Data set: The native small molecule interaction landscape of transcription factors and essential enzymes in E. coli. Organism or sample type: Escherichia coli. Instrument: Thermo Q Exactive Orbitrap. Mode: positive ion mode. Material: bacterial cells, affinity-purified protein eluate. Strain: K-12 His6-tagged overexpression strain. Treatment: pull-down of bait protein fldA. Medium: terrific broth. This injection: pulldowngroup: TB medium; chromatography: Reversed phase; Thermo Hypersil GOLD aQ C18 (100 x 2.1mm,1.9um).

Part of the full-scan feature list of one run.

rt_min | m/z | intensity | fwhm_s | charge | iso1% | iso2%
1.04 | 352.032 | 1.8e6 | 24 | 1 | 11 | -
1.04 | 398.839 | 9.3e5 | 11 | - | - | -
1.04 | 414.032 | 9.0e5 | 14 | 1 | 11 | -
1.04 | 326.053 | 8.9e5 | 16 | - | - | -
1.04 | 476.007 | 8.7e5 | 20 | - | - | -
1.04 | 311.067 | 5.8e5 | 6 | - | - | -
1.04 | 482.822 | 5.7e5 | 13 | - | - | -
1.04 | 376.857 | 5.3e5 | 12 | - | - | -
1.04 | 460.840 | 5.3e5 | 13 | - | - | -
1.04 | 247.114 | 4.6e5 | 7 | - | - | -
1.04 | 171.062 | 4.4e5 | 7 | - | - | -
1.04 | 261.130 | 4.1e5 | 7 | - | - | -
1.04 | 438.832 | 3.9e5 | 12 | - | - | -
1.04 | 200.125 | 3.8e5 | 6 | - | - | -
1.04 | 309.032 | 3.7e5 | 6 | - | - | -
1.04 | 291.140 | 3.3e5 | 7 | - | - | -
1.04 | 504.803 | 3.3e5 | 12 | - | - | -
1.04 | 438.857 | 3.2e5 | 11 | - | - | -
1.04 | 303.141 | 3.2e5 | 7 | - | - | -
1.04 | 460.012 | 3.0e5 | 5 | - | - | -
1.04 | 235.143 | 2.5e5 | 30 | - | - | -
1.04 | 400.837 | 2.1e5 | 6 | - | - | -
1.04 | 610.767 | 2.1e5 | 6 | - | - | -
1.04 | 606.821 | 2.0e5 | 14 | - | - | -
1.04 | 323.107 | 1.5e5 | 5 | - | - | -
1.04 | 233.944 | 1.4e5 | 9 | - | - | -
1.04 | 319.190 | 1.2e5 | 9 | - | - | -
1.06 | 497.989 | 1.7e6 | 18 | 1 | 12 | -
1.06 | 432.017 | 1.6e6 | 18 | - | - | -
1.06 | 370.043 | 1.5e6 | 18 | 1 | 11 | -
1.06 | 541.978 | 1.1e6 | 16 | - | - | -
1.06 | 498.014 | 8.9e5 | 20 | - | - | -
1.06 | 217.104 | 6.1e5 | 8 | - | - | -
1.06 | 173.078 | 5.8e5 | 8 | - | - | -
1.06 | 301.125 | 5.0e5 | 8 | - | - | -
1.06 | 643.997 | 3.5e5 | 13 | - | - | -
1.06 | 793.925 | 3.3e5 | 12 | - | - | -
1.06 | 588.785 | 3.2e5 | 9 | - | - | -
1.06 | 259.115 | 3.0e5 | 7 | - | - | -
1.06 | 420.020 | 3.0e5 | 6 | - | - | -
1.06 | 393.208 | 2.8e5 | 5 | - | - | -
1.06 | 522.840 | 2.7e5 | 8 | - | - | -
1.06 | 753.906 | 2.7e5 | 9 | - | - | -
1.06 | 354.048 | 2.5e5 | 8 | - | - | -
1.06 | 349.182 | 2.5e5 | 5 | - | - | -
1.06 | 299.916 | 2.5e5 | 8 | - | - | -
1.06 | 544.796 | 2.4e5 | 11 | - | - | -
1.06 | 1023.888 | 2.3e5 | 8 | - | - | -
1.06 | 511.844 | 2.3e5 | 6 | - | - | -
1.06 | 525.983 | 2.3e5 | 11 | - | - | -
1.06 | 690.804 | 2.3e5 | 9 | - | - | -
1.06 | 335.167 | 2.3e5 | 5 | - | - | -
1.06 | 775.888 | 2.3e5 | 8 | - | - | -
1.06 | 332.915 | 2.2e5 | 8 | - | - | -
1.06 | 193.952 | 2.2e5 | 12 | - | - | -
1.06 | 672.768 | 2.2e5 | 8 | - | - | -
1.06 | 917.924 | 2.1e5 | 16 | - | - | -
1.06 | 727.979 | 2.0e5 | 14 | - | - | -
1.06 | 1001.907 | 1.9e5 | 16 | - | - | -
1.06 | 157.083 | 1.8e5 | 9 | - | - | -
1.06 | 560.015 | 1.7e5 | 22 | - | - | -
1.06 | 565.975 | 1.7e5 | 12 | - | - | -
1.06 | 266.943 | 1.1e5 | 6 | - | - | -
1.08 | 136.112 | 2.4e6 | 11 | 1 | 10 | -
1.08 | 436.014 | 2.2e6 | 18 | 1 | 11 | -
1.08 | 119.120 | 1.6e6 | 32 | - | - | -
1.08 | 563.960 | 1.5e6 | 16 | 1 | 16 | -
1.08 | 457.996 | 7.8e5 | 18 | - | - | -
1.08 | 669.924 | 6.1e5 | 15 | - | - | -
1.08 | 687.961 | 5.5e5 | 16 | - | - | -
1.08 | 625.961 | 5.4e5 | 11 | - | - | -
1.08 | 581.997 | 5.0e5 | 19 | - | - | -
1.08 | 749.961 | 5.0e5 | 12 | - | - | -
1.08 | 665.979 | 4.7e5 | 15 | - | - | -
1.08 | 603.978 | 4.0e5 | 19 | - | - | -
1.08 | 709.943 | 3.7e5 | 15 | - | - | -
1.08 | 1114.755 | 3.5e5 | 9 | - | - | -
1.08 | 620.797 | 3.4e5 | 9 | - | - | -
1.08 | 731.924 | 3.1e5 | 9 | - | - | -
1.08 | 771.943 | 3.1e5 | 13 | - | - | -
1.08 | 1140.684 | 3.0e5 | 9 | - | - | -
1.08 | 329.096 | 2.8e5 | 6 | - | - | -
1.08 | 833.943 | 2.7e5 | 19 | - | - | -
1.08 | 445.872 | 2.6e5 | 8 | - | - | -
1.08 | 305.156 | 2.3e5 | 7 | - | - | -
1.08 | 405.880 | 2.1e5 | 9 | - | - | -
1.08 | 837.887 | 1.9e5 | 8 | - | - | -
1.08 | 307.114 | 1.8e5 | 7 | - | - | -
1.08 | 858.768 | 1.7e5 | 13 | - | - | -
1.08 | 144.138 | 1.7e5 | 25 | - | - | -
1.08 | 464.855 | 1.7e5 | 9 | - | - | -
1.08 | 631.948 | 1.6e5 | 9 | - | - | -
1.08 | 616.851 | 1.6e5 | 12 | - | - | -
1.08 | 148.111 | 1.6e5 | 8 | - | - | -
1.08 | 921.870 | 1.5e5 | 11 | - | - | -
1.08 | 1334.551 | 1.5e5 | 7 | - | - | -
1.08 | 939.906 | 1.5e5 | 11 | - | - | -
1.08 | 566.804 | 1.4e5 | 11 | - | - | -
1.08 | 554.849 | 1.3e5 | 12 | - | - | -
1.08 | 151.034 | 1.3e5 | 8 | - | - | -
1.08 | 265.361 | 1.2e5 | 12 | - | - | -
1.08 | 682.796 | 1.2e5 | 7 | - | - | -
1.08 | 1027.833 | 1.1e5 | 7 | - | - | -
1.08 | 796.768 | 1.1e5 | 9 | - | - | -
1.08 | 1129.851 | 9.1e4 | 14 | - | - | -
1.10 | 128.953 | 2.0e8 | 19 | 1 | 1 | 1
1.10 | 234.917 | 7.3e7 | 15 | 1 | 2 | 1
1.10 | 274.909 | 7.1e7 | 14 | 1 | 2 | 1
1.10 | 402.881 | 1.0e7 | 13 | 1 | 5 | 3
1.10 | 296.917 | 6.4e6 | 15 | - | - | -
1.10 | 208.938 | 6.1e6 | 16 | - | - | -
1.10 | 548.864 | 3.3e6 | 14 | 1 | 8 | 6
1.10 | 302.904 | 2.1e6 | 13 | 1 | 5 | -
1.10 | 884.792 | 1.5e6 | 11 | 1 | 12 | -
1.10 | 408.868 | 1.3e6 | 13 | - | - | -
1.10 | 610.864 | 1.2e6 | 14 | - | - | -
1.10 | 342.897 | 1.1e6 | 13 | - | - | -
1.10 | 358.917 | 9.7e5 | 15 | - | - | -
1.10 | 1074.738 | 9.1e5 | 9 | 1 | 16 | -
1.10 | 778.828 | 8.3e5 | 12 | 1 | 11 | -
1.10 | 448.862 | 6.9e5 | 13 | - | - | -
1.10 | 1326.684 | 5.4e5 | 7 | 1 | 26 | -
1.10 | 526.830 | 4.9e5 | 11 | - | - | -
1.10 | 316.920 | 4.8e5 | 13 | - | - | -
1.10 | 844.773 | 4.7e5 | 9 | - | - | -
1.10 | 554.825 | 3.9e5 | 8 | - | - | -
1.10 | 248.930 | 3.6e5 | 11 | - | - | -
1.10 | 1082.628 | 3.5e5 | 8 | - | - | -
1.10 | 125.113 | 3.2e5 | 28 | - | - | -
1.10 | 356.912 | 3.2e5 | 11 | - | - | -
1.10 | 250.948 | 3.1e5 | 13 | - | - | -
1.10 | 462.876 | 2.9e5 | 9 | - | - | -
1.10 | 470.869 | 2.8e5 | 12 | - | - | -
1.10 | 181.131 | 2.7e5 | 15 | - | - | -
1.10 | 1078.682 | 2.7e5 | 11 | - | - | -
1.10 | 815.907 | 2.6e5 | 15 | - | - | -
1.10 | 647.942 | 2.5e5 | 14 | - | - | -
1.10 | 1432.643 | 2.4e5 | 7 | - | - | -
1.10 | 1246.646 | 2.2e5 | 7 | - | - | -
1.10 | 190.953 | 1.8e5 | 14 | - | - | -
1.10 | 1294.556 | 1.7e5 | 9 | - | - | -
1.10 | 448.886 | 1.6e5 | 11 | - | - | -
1.10 | 1162.665 | 1.5e5 | 5 | - | - | -
1.10 | 203.243 | 1.3e5 | 12 | - | - | -
1.10 | 155.154 | 1.3e5 | 28 | - | - | -
1.10 | 382.889 | 1.2e5 | 14 | - | - | -
1.10 | 844.724 | 1.2e5 | 6 | - | - | -
1.10 | 890.779 | 1.1e5 | 7 | - | - | -
1.10 | 396.847 | 9.4e4 | 13 | - | - | -
1.12 | 340.881 | 3.7e7 | 14 | 1 | 4 | 2
1.12 | 168.946 | 3.1e7 | 19 | 1 | 1 | 1
1.12 | 380.873 | 2.4e7 | 12 | 1 | 3 | 2
1.12 | 446.845 | 1.6e7 | 12 | 1 | 6 | 2
1.12 | 318.899 | 1.3e7 | 15 | 1 | 4 | 2
1.12 | 486.838 | 1.0e7 | 12 | 1 | 5 | 3
1.12 | 424.863 | 9.6e6 | 12 | 1 | 5 | 3
1.12 | 552.809 | 8.1e6 | 12 | 1 | 7 | -
1.12 | 486.864 | 5.9e6 | 12 | 1 | 6 | 3
1.12 | 314.902 | 5.5e6 | 13 | 1 | 3 | -
1.12 | 570.846 | 4.7e6 | 12 | 1 | 8 | 5
1.12 | 508.846 | 4.4e6 | 12 | 1 | 7 | 3
1.12 | 464.882 | 4.3e6 | 13 | 1 | 7 | -
1.12 | 530.827 | 4.2e6 | 11 | 1 | 7 | 4
1.12 | 592.828 | 3.8e6 | 11 | 1 | 9 | -
1.12 | 632.846 | 3.8e6 | 11 | 1 | 10 | 5
1.12 | 252.927 | 3.8e6 | 14 | 1 | 3 | -
1.12 | 636.791 | 3.7e6 | 11 | 1 | 10 | 4
1.12 | 592.801 | 3.7e6 | 11 | 1 | 7 | 5
1.12 | 526.882 | 3.6e6 | 14 | 1 | 9 | 5
1.12 | 658.772 | 3.5e6 | 9 | 1 | 8 | 6
1.12 | 380.899 | 3.5e6 | 15 | 1 | 4 | 4
1.12 | 654.828 | 3.5e6 | 11 | 1 | 11 | 4
1.12 | 614.809 | 3.2e6 | 11 | 1 | 8 | 4
1.12 | 676.810 | 3.1e6 | 11 | 1 | 8 | 5
1.12 | 420.866 | 2.9e6 | 12 | 1 | 6 | -
1.12 | 716.828 | 2.7e6 | 11 | 1 | 11 | 8
1.12 | 698.791 | 2.7e6 | 9 | 1 | 9 | -
1.12 | 354.894 | 2.3e6 | 13 | - | - | -
1.12 | 150.127 | 2.1e6 | 14 | 1 | 10 | -
1.12 | 358.891 | 1.9e6 | 11 | - | - | -
1.12 | 720.773 | 1.8e6 | 9 | 1 | 10 | -
1.12 | 800.810 | 1.8e6 | 11 | 1 | 11 | 8
1.12 | 738.810 | 1.8e6 | 11 | 1 | 9 | -
1.12 | 782.774 | 1.7e6 | 11 | 1 | 12 | -
1.12 | 906.774 | 1.5e6 | 9 | 1 | 12 | 9
1.12 | 822.792 | 1.5e6 | 11 | - | - | -
1.12 | 212.935 | 1.4e6 | 15 | - | - | -
1.12 | 764.736 | 1.4e6 | 11 | 1 | 11 | -
1.12 | 694.846 | 1.3e6 | 12 | 1 | 12 | -
1.12 | 1136.738 | 1.3e6 | 11 | 1 | 17 | 12
1.12 | 1052.756 | 1.3e6 | 9 | 1 | 19 | -
1.12 | 804.757 | 1.3e6 | 11 | - | - | -
1.12 | 990.756 | 1.2e6 | 9 | 1 | 12 | -
1.12 | 698.765 | 1.2e6 | 11 | - | - | -
1.12 | 968.774 | 1.2e6 | 11 | 1 | 18 | -
1.12 | 742.755 | 1.2e6 | 9 | 1 | 10 | -
1.12 | 603.952 | 1.1e6 | 16 | - | - | -
1.12 | 954.683 | 1.1e6 | 11 | 1 | 11 | -
1.12 | 236.933 | 1.0e6 | 13 | - | - | -
1.12 | 760.792 | 9.6e5 | 11 | - | - | -
1.12 | 1158.720 | 9.5e5 | 8 | 1 | 20 | -
1.12 | 1220.721 | 8.8e5 | 11 | - | - | -
1.12 | 928.756 | 7.8e5 | 11 | - | - | -
1.12 | 1242.703 | 7.6e5 | 9 | 1 | 36 | -
1.12 | 932.701 | 7.5e5 | 9 | - | - | -
1.12 | 514.832 | 6.4e5 | 12 | - | - | -
1.12 | 976.663 | 6.4e5 | 8 | - | - | -
1.12 | 398.884 | 5.9e5 | 12 | - | - | -
1.12 | 870.698 | 5.4e5 | 8 | - | - | -
1.12 | 1096.719 | 5.3e5 | 8 | - | - | -
1.12 | 442.900 | 5.2e5 | 16 | - | - | -
1.12 | 1016.655 | 5.1e5 | 7 | - | - | -
1.12 | 519.997 | 4.9e5 | 19 | - | - | -
1.12 | 1034.720 | 4.9e5 | 9 | - | - | -
1.12 | 1264.684 | 4.9e5 | 9 | - | - | -
1.12 | 866.725 | 4.8e5 | 11 | - | - | -
1.12 | 910.721 | 4.8e5 | 12 | - | - | -
1.12 | 1180.702 | 4.7e5 | 9 | - | - | -
1.12 | 1030.775 | 4.6e5 | 12 | - | - | -
1.12 | 1122.620 | 4.3e5 | 7 | - | - | -
1.12 | 1348.667 | 4.1e5 | 7 | - | - | -
1.12 | 1304.702 | 4.0e5 | 12 | - | - | -
1.12 | 1056.701 | 3.9e5 | 9 | - | - | -
1.12 | 946.792 | 3.8e5 | 11 | - | - | -
1.12 | 339.908 | 3.6e5 | 9 | - | - | -
1.12 | 1410.665 | 3.5e5 | 7 | - | - | -
1.12 | 1188.591 | 3.4e5 | 6 | - | - | -
1.12 | 386.886 | 3.3e5 | 13 | - | - | -
1.12 | 422.884 | 3.0e5 | 12 | - | - | -
1.12 | 1118.702 | 3.0e5 | 11 | - | - | -
1.12 | 1224.666 | 2.8e5 | 7 | - | - | -
1.12 | 164.143 | 2.8e5 | 9 | - | - | -
1.12 | 1388.682 | 2.8e5 | 11 | - | - | -
1.12 | 1144.629 | 2.6e5 | 8 | - | - | -
1.12 | 492.851 | 2.6e5 | 11 | - | - | -
1.12 | 199.216 | 2.5e5 | 19 | - | - | -
1.12 | 848.718 | 2.4e5 | 9 | - | - | -
1.12 | 855.924 | 2.2e5 | 14 | - | - | -
1.12 | 994.700 | 2.2e5 | 7 | - | - | -
1.12 | 140.959 | 2.2e5 | 13 | - | - | -
1.12 | 295.237 | 2.0e5 | 6 | - | - | -
1.12 | 888.709 | 2.0e5 | 8 | - | - | -
1.12 | 1107.869 | 2.0e5 | 14 | - | - | -
1.12 | 638.833 | 1.9e5 | 12 | - | - | -
1.12 | 576.832 | 1.8e5 | 9 | - | - | -
1.12 | 537.981 | 1.8e5 | 11 | - | - | -
1.12 | 1206.628 | 1.7e5 | 8 | - | - | -
1.12 | 1494.643 | 1.7e5 | 8 | - | - | -
1.12 | 433.020 | 1.7e5 | 13 | - | - | -
1.12 | 178.158 | 1.6e5 | 22 | - | - | -
1.12 | 859.870 | 1.6e5 | 11 | - | - | -
1.12 | 1454.626 | 1.5e5 | 9 | - | - | -
1.12 | 1250.590 | 1.4e5 | 5 | - | - | -
1.12 | 1275.836 | 1.3e5 | 13 | - | - | -
1.12 | 1253.852 | 1.3e5 | 19 | - | - | -
1.12 | 811.960 | 1.2e5 | 20 | - | - | -
1.12 | 532.869 | 1.2e5 | 13 | - | - | -
1.12 | 1330.631 | 1.1e5 | 8 | - | - | -
1.12 | 210.942 | 1.1e5 | 16 | - | - | -
1.12 | 1191.851 | 1.1e5 | 14 | - | - | -
1.12 | 877.905 | 1.0e5 | 11 | - | - | -
1.12 | 700.832 | 8.8e4 | 9 | - | - | -
1.14 | 186.109 | 3.0e6 | 28 | 1 | 9 | -
1.14 | 826.737 | 1.0e6 | 11 | - | - | -
1.14 | 950.737 | 5.8e5 | 11 | - | - | -
1.14 | 1012.738 | 5.4e5 | 9 | - | - | -
1.14 | 1100.666 | 3.7e5 | 8 | - | - | -
1.14 | 862.810 | 3.7e5 | 14 | - | - | -
1.14 | 1228.587 | 3.1e5 | 9 | - | - | -
1.14 | 1060.645 | 2.7e5 | 6 | - | - | -
1.14 | 1038.665 | 2.4e5 | 8 | - | - | -
1.14 | 1169.870 | 2.2e5 | 8 | - | - | -
1.14 | 128.992 | 2.1e5 | 13 | - | - | -
1.14 | 1085.887 | 2.0e5 | 13 | - | - | -
1.14 | 709.916 | 1.6e5 | 13 | - | - | -
1.14 | 1308.646 | 1.6e5 | 15 | - | - | -
1.14 | 961.889 | 1.6e5 | 13 | - | - | -
1.14 | 1184.646 | 1.5e5 | 6 | - | - | -
1.14 | 528.849 | 1.4e5 | 8 | - | - | -
1.14 | 598.815 | 1.3e5 | 9 | - | - | -
1.14 | 722.814 | 1.1e5 | 11 | - | - | -
1.16 | 124.109 | 4.7e6 | 30 | - | - | -
1.16 | 297.921 | 2.7e5 | 14 | - | - | -
1.16 | 356.855 | 1.3e5 | 8 | - | - | -
1.16 | 298.922 | 1.1e5 | 11 | - | - | -
1.16 | 162.127 | 1.0e5 | 13 | - | - | -
1.16 | 158.154 | 1.0e5 | 14 | - | - | -
1.16 | 1400.519 | 9.4e4 | 6 | - | - | -
1.18 | 290.883 | 1.9e5 | 21 | - | - | -
1.18 | 170.177 | 1.7e5 | 7 | - | - | -
1.18 | 1370.646 | 1.7e5 | 15 | - | - | -
1.18 | 594.832 | 1.5e5 | 12 | - | - | -
1.18 | 310.886 | 1.1e5 | 13 | - | - | -
1.18 | 209.941 | 9.1e4 | 12 | - | - | -
1.18 | 400.902 | 8.9e4 | 7 | - | - | -
1.20 | 116.143 | 1.2e6 | 19 | 1 | 10 | -
1.20 | 118.089 | 3.6e5 | 26 | - | - | -
1.20 | 265.134 | 1.3e5 | 27 | - | - | -
1.22 | 542.982 | 1.4e5 | 21 | - | - | -
1.22 | 344.019 | 1.1e5 | 28 | - | - | -
1.22 | 319.894 | 8.8e4 | 13 | - | - | -
1.24 | 183.185 | 4.2e5 | 35 | 1 | 15 | -
1.24 | 396.816 | 1.0e5 | 15 | - | - | -
1.26 | 290.852 | 2.2e5 | 23 | - | - | -
1.26 | 186.221 | 9.1e4 | 13 | - | - | -
1.28 | 274.934 | 5.2e5 | 11 | - | - | -
1.28 | 184.888 | 2.9e5 | 24 | - | - | -
1.28 | 330.845 | 1.7e5 | 19 | - | - | -
1.32 | 118.089 | 2.8e5 | 19 | - | - | -
1.32 | 224.881 | 2.2e5 | 36 | - | - | -
1.32 | 265.365 | 1.3e5 | 18 | - | - | -
1.32 | 134.117 | 1.2e5 | 6 | - | - | -
1.38 | 302.228 | 8.9e4 | 23 | - | - | -
1.40 | 146.153 | 8.4e4 | 16 | - | - | -
1.44 | 118.156 | 2.8e5 | 11 | - | - | -
1.44 | 265.361 | 1.4e5 | 20 | - | - | -
1.44 | 260.063 | 1.2e5 | 30 | - | - | -
1.44 | 302.004 | 7.3e4 | 24 | - | - | -
1.48 | 162.906 | 1.2e5 | 14 | - | - | -
1.50 | 297.211 | 3.0e5 | 21 | - | - | -
1.50 | 235.139 | 1.2e5 | 19 | - | - | -
1.50 | 558.230 | 7.3e4 | 10 | - | - | -
1.54 | 257.219 | 9.5e5 | 21 | 1 | 18 | -
1.54 | 265.132 | 1.4e5 | 11 | - | - | -
1.54 | 282.044 | 9.0e4 | 46 | - | - | -
1.56 | 118.156 | 2.5e5 | 11 | - | - | -
1.58 | 235.335 | 9.5e4 | 19 | - | - | -
1.63 | 118.088 | 2.5e5 | 8 | - | - | -
1.67 | 203.243 | 1.5e5 | 13 | - | - | -
1.69 | 118.157 | 2.0e5 | 40 | - | - | -
1.78 | 265.130 | 1.0e5 | 9 | - | - | -
1.78 | 265.359 | 8.1e4 | 8 | - | - | -
1.88 | 265.365 | 1.5e5 | 83 | - | - | -
1.99 | 326.858 | 7.4e4 | 85 | - | - | -
2.03 | 290.883 | 1.1e5 | 33 | - | - | -
2.05 | 356.855 | 8.4e4 | 35 | - | - | -
2.09 | 184.919 | 1.2e5 | 38 | - | - | -
2.14 | 144.927 | 5.8e5 | 41 | - | - | -
2.14 | 250.890 | 1.5e5 | 38 | - | - | -
2.14 | 203.243 | 9.4e4 | 14 | - | - | -
2.16 | 155.920 | 1.0e5 | 45 | - | - | -
2.27 | 265.130 | 1.4e5 | 37 | - | - | -
2.33 | 217.048 | 1.2e5 | 62 | - | - | -
2.35 | 160.133 | 7.7e4 | 37 | - | - | -
2.37 | 118.156 | 1.7e5 | 27 | - | - | -
2.42 | 492.403 | 1.9e5 | 64 | - | - | -
2.42 | 120.138 | 8.1e4 | 12 | - | - | -
2.44 | 203.242 | 1.1e5 | 17 | - | - | -
2.44 | 156.078 | 1.0e5 | 81 | - | - | -
2.44 | 116.962 | 9.9e4 | 82 | - | - | -
2.44 | 115.964 | 9.2e4 | 87 | - | - | -
2.46 | 118.088 | 1.7e5 | 19 | - | - | -
2.46 | 216.050 | 1.0e5 | 53 | - | - | -
2.52 | 323.163 | 1.3e5 | 68 | - | - | -
2.52 | 279.084 | 8.1e4 | 65 | - | - | -
2.59 | 203.248 | 3.7e5 | 103 | - | - | -
2.59 | 709.150 | 1.3e5 | 180 | - | - | -
2.61 | 321.167 | 3.6e5 | 64 | 1 | 17 | -
2.63 | 265.361 | 1.5e5 | 46 | - | - | -
2.65 | 242.028 | 7.5e4 | 46 | - | - | -
2.67 | 302.100 | 3.5e5 | 74 | - | - | -
2.67 | 362.194 | 1.6e5 | 53 | - | - | -
2.67 | 126.127 | 1.1e5 | 56 | - | - | -
2.69 | 204.251 | 7.9e4 | 15 | - | - | -
2.78 | 265.134 | 1.5e5 | 68 | - | - | -
2.78 | 293.172 | 1.0e5 | 50 | - | - | -
2.80 | 261.073 | 7.6e4 | 71 | - | - | -
2.84 | 298.017 | 7.5e4 | 89 | - | - | -
2.87 | 177.055 | 2.9e5 | 46 | - | - | -
2.87 | 156.990 | 1.3e5 | 105 | - | - | -
2.87 | 199.073 | 1.2e5 | 56 | - | - | -
2.91 | 304.096 | 1.5e5 | 67 | - | - | -
2.93 | 218.082 | 3.5e5 | 77 | - | - | -
2.93 | 118.088 | 2.2e5 | 15 | - | - | -
2.95 | 265.359 | 9.3e4 | 9 | - | - | -
2.99 | 338.009 | 7.4e4 | 22 | - | - | -
2.99 | 192.052 | 7.3e4 | 42 | - | - | -
3.04 | 128.953 | 1.4e6 | 49 | - | - | -
3.08 | 364.188 | 8.1e4 | 60 | - | - | -
3.10 | 118.157 | 1.9e5 | 12 | - | - | -
3.12 | 157.988 | 1.7e5 | 112 | - | - | -
3.19 | 203.243 | 9.8e4 | 18 | - | - | -
3.23 | 141.102 | 1.1e5 | 37 | - | - | -
3.25 | 118.088 | 2.1e5 | 17 | - | - | -
3.31 | 235.331 | 8.8e4 | 17 | - | - | -
3.34 | 265.359 | 1.0e5 | 12 | - | - | -
3.42 | 118.089 | 2.0e5 | 10 | - | - | -
3.42 | 265.133 | 1.4e5 | 19 | - | - | -
3.48 | 265.363 | 1.6e5 | 15 | - | - | -
3.48 | 118.087 | 1.4e5 | 6 | - | - | -
3.51 | 118.157 | 2.2e5 | 13 | - | - | -
3.53 | 235.334 | 1.1e5 | 17 | - | - | -
3.53 | 372.285 | 7.3e4 | 24 | - | - | -
3.55 | 183.185 | 1.5e5 | 47 | - | - | -
3.57 | 553.129 | 8.3e4 | 17 | - | - | -
3.59 | 558.231 | 2.2e5 | 6 | - | - | -
3.70 | 268.256 | 1.8e5 | 316 | - | - | -
3.76 | 150.127 | 2.6e5 | 77 | - | - | -
3.76 | 118.088 | 2.3e5 | 5 | - | - | -
3.78 | 170.177 | 2.9e5 | 10 | - | - | -
